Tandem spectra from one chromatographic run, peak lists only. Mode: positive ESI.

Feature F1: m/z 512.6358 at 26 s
{244.129,"100"; 231.124,"56"; 147.077,"48"; 110.072,"36"; 491.320,"25"; 227.103,"18"; 251.155,"15"; 130.051,"15"; 254.161,"14"; 488.801,"14"; 245.133,"14"; 155.093,"13"; 246.165,"12"; 382.256,"11"}

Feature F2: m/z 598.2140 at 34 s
{127.039,"100"; 271.082,"21"; 166.087,"18"; 120.081,"15"; 128.043,"7"; 253.071,"7"; 313.090,"5"; 357.144,"4"; 145.050,"3"; 244.130,"3"; 167.089,"2"; 272.088,"2"}

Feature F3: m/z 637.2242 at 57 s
{188.071,"100"; 205.097,"31"; 189.074,"13"; 146.060,"8"; 271.081,"7"; 253.071,"4"; 206.101,"4"; 159.091,"3"; 309.145,"3"; 144.081,"3"; 337.142,"2"; 225.077,"2"; 327.155,"2"}

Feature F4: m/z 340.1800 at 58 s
{110.072,"100"; 155.093,"58"; 266.125,"52"; 323.146,"44"; 288.110,"30"; 305.136,"29"; 249.099,"28"; 147.077,"22"; 70.067,"15"; 244.129,"14"; 130.051,"14"; 227.102,"11"; 221.103,"11"; 260.113,"11"}

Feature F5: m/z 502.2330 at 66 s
{244.130,"100"; 147.077,"54"; 177.055,"53"; 265.152,"45"; 132.078,"30"; 243.112,"29"; 431.166,"26"; 226.081,"26"; 401.157,"25"; 486.242,"24"; 227.100,"21"; 110.073,"17"; 344.134,"15"; 372.149,"14"}

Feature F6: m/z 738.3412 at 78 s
{244.130,"100"; 245.132,"15"; 522.256,"14"; 492.246,"11"; 251.139,"8"; 279.135,"8"; 147.077,"6"; 523.257,"5"; 221.129,"5"; 249.124,"4"; 493.250,"4"; 414.234,"3"; 504.247,"3"; 227.103,"3"}

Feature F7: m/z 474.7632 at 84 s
{129.103,"100"; 216.134,"25"; 150.058,"16"; 228.172,"13"; 110.072,"12"; 297.192,"10"; 315.206,"9"; 157.099,"8"; 474.766,"8"; 84.083,"8"; 201.125,"8"; 104.054,"7"; 357.212,"6"; 443.303,"6"}

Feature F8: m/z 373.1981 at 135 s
{163.039,"100"; 116.071,"23"; 164.042,"16"; 145.029,"10"; 197.133,"8"; 201.086,"8"; 135.047,"8"; 286.141,"7"; 86.101,"6"; 249.157,"6"; 155.117,"6"; 70.067,"6"; 357.208,"6"; 173.095,"5"}

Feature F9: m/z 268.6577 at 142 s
{129.102,"100"; 84.082,"38"; 86.099,"29"; 120.084,"7"; 87.100,"5"; 103.057,"5"; 139.081,"5"}

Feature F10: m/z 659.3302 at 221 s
{245.110,"100"; 489.227,"21"; 217.131,"21"; 246.114,"13"; 268.162,"10"; 392.176,"7"; 490.231,"6"; 387.233,"4"; 415.228,"4"; 659.332,"4"; 171.110,"4"; 218.133,"3"; 560.264,"3"; 316.161,"3"}

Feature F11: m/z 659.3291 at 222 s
{245.110,"100"; 217.130,"21"; 489.226,"20"; 246.113,"13"; 268.161,"11"; 392.175,"7"; 490.230,"6"; 387.233,"4"; 415.228,"4"; 171.111,"4"; 659.328,"4"; 218.133,"3"; 560.263,"3"; 70.066,"3"}

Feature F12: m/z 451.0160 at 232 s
{287.057,"100"; 129.103,"16"; 288.061,"14"; 284.142,"7"; 256.147,"5"; 279.136,"5"; 159.093,"4"; 84.083,"4"; 127.088,"3"; 226.156,"3"; 136.077,"3"; 289.063,"3"; 86.098,"2"; 70.067,"2"}

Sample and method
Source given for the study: food metagenome
MS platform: maXis
Study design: A test dataset of diverse food samples (plant, meat, dairy, fish, processed foods) analysed by untargeted LC-MS/MS for a food ontology and metabolomics workshop. Each run is a different food item; no experimental intervention is designed.
Preparation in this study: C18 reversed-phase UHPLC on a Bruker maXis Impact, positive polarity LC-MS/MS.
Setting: food
Material: home made stuffed peppers (cumin, salt, pepper, creamcheese, chedar cheese, mozerella cheese, bacon, jalipino peppers)
Method: maXis Impact C18 RP-UHPLC positive mode
Title: GFOP CMI workshop test data
